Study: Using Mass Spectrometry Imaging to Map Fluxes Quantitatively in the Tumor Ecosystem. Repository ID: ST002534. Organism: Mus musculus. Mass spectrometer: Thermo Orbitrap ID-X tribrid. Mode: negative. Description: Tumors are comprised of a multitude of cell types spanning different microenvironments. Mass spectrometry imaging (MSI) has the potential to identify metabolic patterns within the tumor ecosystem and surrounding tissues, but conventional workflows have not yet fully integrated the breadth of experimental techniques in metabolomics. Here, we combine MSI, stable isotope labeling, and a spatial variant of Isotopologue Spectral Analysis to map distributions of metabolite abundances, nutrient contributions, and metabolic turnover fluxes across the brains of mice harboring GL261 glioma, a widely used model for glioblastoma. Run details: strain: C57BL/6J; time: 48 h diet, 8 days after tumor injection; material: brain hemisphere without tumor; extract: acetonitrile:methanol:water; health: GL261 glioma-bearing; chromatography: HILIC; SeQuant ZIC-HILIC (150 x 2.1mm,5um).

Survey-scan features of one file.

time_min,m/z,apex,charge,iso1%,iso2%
7.49,253.924,1.4e3,-,-,-
7.52,156.946,2.4e4,-,-,-
7.52,166.054,1.4e4,-,-,-
7.52,76.969,1.2e4,-,-,-
7.52,242.052,1.1e4,1,6,6
7.52,189.052,1.1e4,-,-,-
7.52,87.009,8.4e3,-,-,-
7.52,276.896,5.9e3,-,-,-
7.52,83.025,5.7e3,-,-,-
7.52,122.907,5.3e3,-,-,-
7.52,330.902,5.2e3,-,-,-
7.52,119.035,4.0e3,-,-,-
7.52,180.952,3.7e3,-,-,-
7.52,168.991,3.5e3,-,-,-
7.52,121.029,3.5e3,-,-,-
7.52,136.962,3.5e3,-,-,-
7.52,87.003,2.5e3,-,-,-
7.52,467.035,2.4e3,-,-,-
7.52,348.912,2.3e3,-,-,-
7.52,80.975,2.1e3,-,-,-
7.52,298.877,1.5e3,-,-,-
7.52,295.067,1.4e3,-,-,-
7.55,289.033,1.5e4,-,-,-
7.55,92.022,6.4e3,-,-,-
7.55,157.123,5.5e3,-,-,-
7.55,99.020,3.9e3,-,-,-
7.55,77.970,3.8e3,-,-,-
7.55,93.019,3.5e3,-,-,-
7.55,116.035,2.8e3,-,-,-
7.55,256.896,2.4e3,-,-,-
7.55,238.911,2.0e3,-,-,-
7.55,101.061,2.0e3,-,-,-
7.55,260.892,1.9e3,-,-,-
7.55,308.058,1.7e3,-,-,-
7.55,159.965,1.7e3,-,-,-
7.55,169.098,1.5e3,-,-,-
7.59,146.046,9.8e3,-,-,-
7.59,117.929,9.2e3,-,-,-
7.59,132.030,5.5e3,-,-,-
7.59,143.915,5.4e3,-,-,-
7.59,147.030,5.0e3,-,-,-
7.59,123.902,4.4e3,-,-,-
7.59,117.019,3.8e3,-,-,-
7.59,114.934,3.2e3,-,-,-
7.59,145.062,2.6e3,-,-,-
7.59,149.045,2.0e3,-,-,-
7.59,105.019,1.6e3,-,-,-
7.59,130.062,1.5e3,-,-,-
7.62,99.926,1.6e4,-,-,-
7.62,241.012,1.1e4,-,-,-
7.62,319.044,9.4e3,-,-,-
7.62,116.927,8.4e3,-,-,-
7.62,195.906,8.2e3,1,9,-
7.62,272.883,7.0e3,-,-,-
7.62,231.135,5.8e3,-,-,-
7.62,180.952,3.8e3,-,-,-
7.62,91.040,3.5e3,-,-,-
7.62,104.035,1.5e3,-,-,-
7.62,273.883,1.3e3,-,-,-
7.65,193.035,2.5e4,1,5,-
7.65,221.030,2.2e4,-,-,-
7.65,128.035,1.4e4,-,-,-
7.65,191.020,1.1e4,-,-,-
7.65,293.176,9.8e3,-,-,-
7.65,587.030,9.3e3,1,16,-
7.65,237.125,6.4e3,1,13,-
7.65,149.045,6.2e3,-,-,-
7.65,282.020,5.8e3,-,-,-
7.65,102.056,4.8e3,-,-,-
7.65,266.088,4.8e3,-,-,-
7.65,85.030,4.7e3,-,-,-
7.65,196.929,3.6e3,-,-,-
7.65,685.007,3.5e3,-,-,-
7.65,194.940,3.4e3,-,-,-
7.65,158.944,3.3e3,-,-,-
7.65,145.014,2.9e3,-,-,-
7.65,78.967,2.7e3,-,-,-
7.65,236.953,2.5e3,-,-,-
7.65,131.035,2.4e3,-,-,-
7.65,124.040,2.3e3,-,-,-
7.65,140.917,2.2e3,-,-,-
7.65,122.967,2.0e3,-,-,-
7.65,237.951,2.0e3,-,-,-
7.65,535.037,2.0e3,-,-,-
7.65,116.959,1.9e3,-,-,-
7.65,274.906,1.7e3,-,-,-
7.65,609.012,1.5e3,-,-,-
7.65,341.108,1.4e3,-,-,-
7.65,118.051,1.4e3,-,-,-
7.65,706.988,1.4e3,-,-,-
7.65,94.001,1.3e3,-,-,-
7.68,101.024,1.5e4,-,-,-
7.68,283.264,1.4e4,1,20,-
7.68,96.968,1.0e4,-,-,-
7.68,180.521,6.1e3,2,14,-
7.68,306.077,6.0e3,1,10,-
7.68,98.025,5.2e3,-,-,-
7.68,281.249,4.4e3,-,-,-
7.68,178.051,4.3e3,-,-,-
7.68,92.025,4.1e3,-,-,-
7.68,173.009,3.9e3,-,-,-
7.68,425.081,3.8e3,-,-,-
7.68,154.965,2.8e3,-,-,-
7.68,129.019,2.8e3,-,-,-
7.68,130.051,2.3e3,-,-,-
7.68,253.217,2.0e3,-,-,-
7.68,267.072,2.0e3,-,-,-
7.68,80.975,1.9e3,-,-,-
7.68,254.016,1.8e3,-,-,-
7.68,171.103,1.6e3,-,-,-
7.68,143.035,1.4e3,-,-,-
7.72,482.010,8.6e3,-,-,-
7.72,143.915,6.0e3,-,-,-
7.72,93.019,4.0e3,-,-,-
7.72,289.116,3.4e3,-,-,-
7.72,74.025,3.2e3,-,-,-
7.72,538.016,3.1e3,-,-,-
7.72,192.911,2.9e3,-,-,-
7.72,519.995,2.9e3,-,-,-
7.72,259.013,2.6e3,-,-,-
7.72,362.034,2.1e3,-,-,-
7.72,103.999,1.8e3,-,-,-
7.72,130.999,1.7e3,-,-,-
7.72,105.044,1.5e3,-,-,-
7.75,460.028,1.4e4,-,-,-
7.75,440.028,1.3e4,-,-,-
7.75,725.109,1.1e4,-,-,-
7.75,406.015,8.6e3,-,-,-
7.75,148.040,3.7e3,-,-,-
7.75,503.992,2.9e3,-,-,-
7.75,251.041,2.4e3,-,-,-
7.75,400.007,2.1e3,-,-,-
7.75,129.056,2.0e3,-,-,-
7.75,282.085,2.0e3,-,-,-
7.75,427.997,2.0e3,-,-,-
7.75,462.011,1.9e3,-,-,-
7.75,87.045,1.8e3,-,-,-
7.75,90.513,1.5e3,-,-,-
7.75,84.009,1.4e3,-,-,-
7.75,421.988,1.3e3,-,-,-
7.78,112.052,2.3e4,-,-,-
7.78,209.030,7.1e3,-,-,-
7.78,194.940,4.1e3,-,-,-
7.78,136.040,1.7e3,-,-,-
7.81,149.007,1.2e4,-,-,-
7.81,83.025,6.3e3,-,-,-
7.81,166.957,5.6e3,-,-,-
7.81,88.987,5.4e3,-,-,-
7.81,116.035,2.4e3,-,-,-
7.81,536.070,2.3e3,-,-,-
7.81,93.035,1.8e3,-,-,-
7.84,75.009,9.7e3,-,-,-
7.84,402.995,4.5e3,-,-,-
7.84,259.017,3.0e3,-,-,-
7.84,111.020,2.7e3,-,-,-
7.84,116.959,2.6e3,-,-,-
7.84,292.964,1.8e3,-,-,-
7.84,171.139,1.6e3,-,-,-
7.88,166.054,1.6e4,1,6,-
7.88,88.040,9.6e3,-,-,-
7.88,92.022,7.7e3,-,-,-
7.88,196.939,6.9e3,-,-,-
7.88,265.020,5.7e3,-,-,-
7.88,98.025,5.5e3,-,-,-
7.88,102.056,5.0e3,-,-,-
7.88,93.019,4.8e3,-,-,-
7.88,224.916,2.0e3,-,-,-
7.88,124.040,2.0e3,-,-,-
7.88,236.921,1.6e3,-,-,-
7.88,114.056,1.6e3,-,-,-
7.88,109.041,1.5e3,-,-,-
7.88,110.025,1.5e3,-,-,-
7.88,665.214,1.3e3,-,-,-
7.91,112.986,1.5e4,-,-,-
7.91,128.035,1.5e4,-,-,-
7.91,174.041,1.3e4,-,-,-
7.91,96.977,1.1e4,-,-,-
7.91,281.004,7.6e3,-,-,-
7.91,241.060,7.1e3,-,-,-
7.91,105.936,6.1e3,-,-,-
7.91,297.070,5.9e3,-,-,-
7.91,337.000,5.6e3,-,-,-
7.91,256.237,5.2e3,-,-,-
7.91,356.999,2.9e3,-,-,-
7.91,162.960,2.6e3,-,-,-
7.91,180.952,2.5e3,-,-,-
7.91,78.967,2.3e3,-,-,-
7.91,378.981,2.3e3,-,-,-
7.91,78.961,2.2e3,-,-,-
7.91,135.045,2.0e3,-,-,-
7.91,165.040,1.9e3,-,-,-
7.91,302.986,1.9e3,-,-,-
7.91,142.999,1.8e3,-,-,-
7.91,99.009,1.6e3,-,-,-
7.91,336.899,1.5e3,-,-,-
7.91,146.966,1.5e3,-,-,-
7.91,86.025,1.4e3,-,-,-
7.91,94.030,1.4e3,-,-,-
7.91,127.015,1.4e3,-,-,-
7.94,156.946,2.6e4,-,-,-
7.94,95.980,1.8e4,1,14,-
7.94,126.905,1.5e4,-,-,-
7.94,194.940,6.5e3,-,-,-
7.94,144.975,6.3e3,-,-,-
7.94,279.036,5.0e3,-,-,-
7.94,426.022,3.4e3,-,-,-
7.94,313.931,3.1e3,-,-,-
7.94,107.934,3.0e3,-,-,-
7.94,160.949,2.9e3,-,-,-
7.94,116.072,2.7e3,-,-,-
7.94,187.025,2.6e3,-,-,-
7.94,228.932,2.6e3,-,-,-
7.94,198.954,2.5e3,-,-,-
7.94,125.900,2.3e3,-,-,-
7.94,243.062,2.1e3,-,-,-
7.94,261.073,2.0e3,-,-,-
7.94,414.977,1.8e3,-,-,-
7.94,625.948,1.7e3,-,-,-
7.94,263.041,1.6e3,-,-,-
7.94,303.233,1.3e3,-,-,-
7.94,117.056,1.3e3,-,-,-
7.97,100.986,1.0e4,-,-,-
7.97,527.971,7.3e3,-,-,-
7.97,173.009,6.9e3,-,-,-
7.97,166.957,6.9e3,-,-,-
7.97,173.957,5.6e3,1,13,-
7.97,188.939,4.4e3,-,-,-
7.97,122.967,4.3e3,-,-,-
7.97,527.958,3.4e3,-,-,-
7.97,742.069,2.9e3,-,-,-
7.97,142.051,2.2e3,-,-,-
7.97,549.953,2.2e3,-,-,-
7.97,184.968,2.2e3,-,-,-
7.97,227.202,2.1e3,-,-,-
7.97,101.061,1.8e3,-,-,-
7.97,149.047,1.8e3,-,-,-
7.97,118.927,1.8e3,-,-,-
7.97,252.491,1.8e3,-,-,-
7.97,204.913,1.8e3,-,-,-
7.97,294.179,1.7e3,-,-,-
7.97,100.040,1.5e3,-,-,-
7.97,105.044,1.5e3,-,-,-
8.01,232.925,6.8e3,-,-,-
8.01,154.062,5.8e3,-,-,-
8.01,262.963,4.7e3,-,-,-
8.01,90.971,4.6e3,-,-,-
8.01,155.947,4.1e3,-,-,-
8.01,121.041,3.7e3,-,-,-
8.01,80.965,3.2e3,-,-,-
8.01,234.932,2.5e3,-,-,-
8.01,176.929,2.3e3,-,-,-
8.01,113.035,2.0e3,-,-,-
8.01,91.030,1.9e3,-,-,-
8.01,84.009,1.8e3,-,-,-
8.01,114.020,1.8e3,-,-,-
8.01,202.079,1.6e3,-,-,-
8.01,218.911,1.6e3,-,-,-
8.01,157.087,1.4e3,-,-,-
8.01,221.155,1.4e3,-,-,-
8.01,290.894,1.4e3,-,-,-
8.01,134.973,1.3e3,-,-,-
8.04,196.939,8.2e3,-,-,-
8.04,236.023,7.7e3,-,-,-
8.04,87.009,6.3e3,-,-,-
8.04,118.942,5.5e3,-,-,-
8.04,85.029,5.4e3,-,-,-
8.04,138.970,5.3e3,-,-,-
8.04,151.037,4.7e3,-,-,-
8.04,178.051,4.5e3,-,-,-
8.04,102.056,4.4e3,-,-,-
8.04,190.036,2.6e3,-,-,-
8.04,87.003,2.6e3,-,-,-
8.04,117.019,2.1e3,-,-,-
8.04,239.140,2.0e3,-,-,-
8.04,276.932,1.9e3,-,-,-
8.04,292.892,1.6e3,-,-,-
8.04,100.926,1.5e3,-,-,-
8.04,203.104,1.5e3,-,-,-
8.04,229.047,1.4e3,-,-,-
8.04,235.046,1.4e3,-,-,-
8.07,89.024,1.5e4,-,-,-
8.07,189.004,1.2e4,-,-,-
8.07,129.019,6.9e3,-,-,-
8.07,79.957,5.4e3,-,-,-
8.07,130.087,4.0e3,-,-,-
8.07,121.029,3.9e3,-,-,-
8.07,93.009,2.3e3,-,-,-
8.07,173.965,2.3e3,-,-,-
8.07,116.959,2.1e3,-,-,-
8.07,114.935,1.7e3,-,-,-
8.07,93.973,1.4e3,-,-,-
8.10,325.065,1.9e4,1,12,-
8.10,96.959,1.4e4,-,-,-
8.10,489.077,1.3e4,1,18,-
8.10,184.983,9.0e3,-,-,-
8.10,226.942,7.0e3,-,-,-
8.10,401.060,6.7e3,-,-,-
8.10,347.047,5.4e3,-,-,-
8.10,173.495,5.1e3,-,-,-
8.10,93.000,4.6e3,-,-,-
8.10,403.009,3.3e3,-,-,-
8.10,563.113,3.2e3,-,-,-
8.10,340.930,3.2e3,-,-,-
8.10,423.033,2.5e3,-,-,-
8.10,219.051,2.4e3,-,-,-
8.10,255.229,2.2e3,-,-,-
8.10,150.962,2.1e3,-,-,-
8.10,445.015,1.9e3,-,-,-
8.10,423.042,1.9e3,-,-,-
8.10,370.978,1.8e3,-,-,-
8.10,369.029,1.7e3,-,-,-
8.10,304.935,1.5e3,-,-,-
8.10,90.010,1.5e3,-,-,-
8.10,105.019,1.5e3,-,-,-
8.10,261.027,1.4e3,-,-,-
8.14,151.038,2.3e4,2,11,-
8.14,189.004,2.1e4,1,8,-
8.14,129.019,1.1e4,-,-,-
8.14,104.043,9.7e3,-,-,-
8.14,200.965,8.0e3,-,-,-
8.14,85.030,7.5e3,-,-,-
8.14,118.942,7.5e3,-,-,-
8.14,206.968,6.3e3,-,-,-
8.14,393.079,5.5e3,-,-,-
8.14,288.950,5.4e3,-,-,-
8.14,87.009,5.3e3,-,-,-
8.14,102.056,4.1e3,-,-,-
8.14,607.174,3.2e3,-,-,-
8.14,415.060,3.1e3,-,-,-
8.14,111.009,3.0e3,-,-,-
8.14,228.950,2.7e3,-,-,-
8.14,96.009,2.4e3,-,-,-
8.14,296.963,1.8e3,-,-,-
8.14,100.934,1.6e3,-,-,-
8.14,402.011,1.6e3,-,-,-
8.14,295.031,1.5e3,-,-,-
8.17,274.981,1.5e4,-,-,-
8.17,205.035,6.9e3,-,-,-
8.17,157.123,5.9e3,-,-,-
8.17,210.972,4.8e3,-,-,-
8.17,144.975,4.6e3,-,-,-
8.17,171.910,4.6e3,-,-,-
8.17,263.953,4.4e3,-,-,-
8.17,99.020,4.0e3,-,-,-
8.17,249.062,4.0e3,-,-,-
8.17,77.970,3.4e3,-,-,-
8.17,633.127,3.1e3,-,-,-
8.17,125.900,2.8e3,-,-,-
8.17,264.951,2.5e3,-,-,-
8.17,123.946,2.2e3,-,-,-
8.17,87.045,2.1e3,-,-,-
8.17,669.059,1.7e3,-,-,-
8.17,155.002,1.7e3,-,-,-
8.17,382.932,1.5e3,-,-,-
8.17,95.952,1.4e3,-,-,-
8.17,270.939,1.4e3,-,-,-
8.17,172.970,1.3e3,-,-,-
8.20,611.145,2.5e4,1,20,7
8.20,305.069,7.8e3,-,-,-
8.20,265.057,5.4e3,-,-,-
8.20,256.906,4.9e3,-,-,-
8.20,98.956,4.6e3,-,-,-
8.20,479.048,4.2e3,-,-,-
8.20,186.965,3.7e3,-,-,-
8.20,588.075,3.7e3,-,-,-
8.20,667.065,3.3e3,-,-,-
8.20,380.016,2.9e3,-,-,-
8.20,277.057,2.8e3,-,-,-
8.20,274.916,2.7e3,-,-,-
8.20,251.041,2.4e3,-,-,-
8.20,352.893,2.1e3,-,-,-
8.20,91.030,2.1e3,-,-,-
8.20,97.041,2.1e3,-,-,-
8.20,111.020,1.9e3,-,-,-
8.20,281.052,1.9e3,-,-,-
8.20,340.940,1.8e3,-,-,-
8.20,74.991,1.7e3,-,-,-
8.20,101.061,1.6e3,-,-,-
8.20,278.887,1.5e3,-,-,-
8.20,247.046,1.5e3,-,-,-
8.20,113.035,1.3e3,-,-,-
8.23,91.021,1.9e4,-,-,-
8.23,270.926,9.5e3,-,-,-
8.23,252.934,8.5e3,-,-,-
8.23,88.040,6.7e3,-,-,-
8.23,94.990,6.6e3,-,-,-
8.23,360.950,6.4e3,-,-,-
8.23,174.938,5.4e3,-,-,-
8.23,294.906,4.4e3,-,-,-
8.23,312.901,4.3e3,-,-,-
8.23,414.858,4.2e3,-,-,-
8.23,252.915,4.0e3,-,-,-
8.23,272.934,3.9e3,-,-,-
8.23,330.911,3.3e3,-,-,-
8.23,212.912,2.6e3,-,-,-
8.23,356.990,1.8e3,-,-,-
8.23,570.847,1.6e3,-,-,-
8.27,158.950,6.5e3,-,-,-
8.27,548.864,6.2e3,-,-,-
8.27,138.935,5.9e3,-,-,-
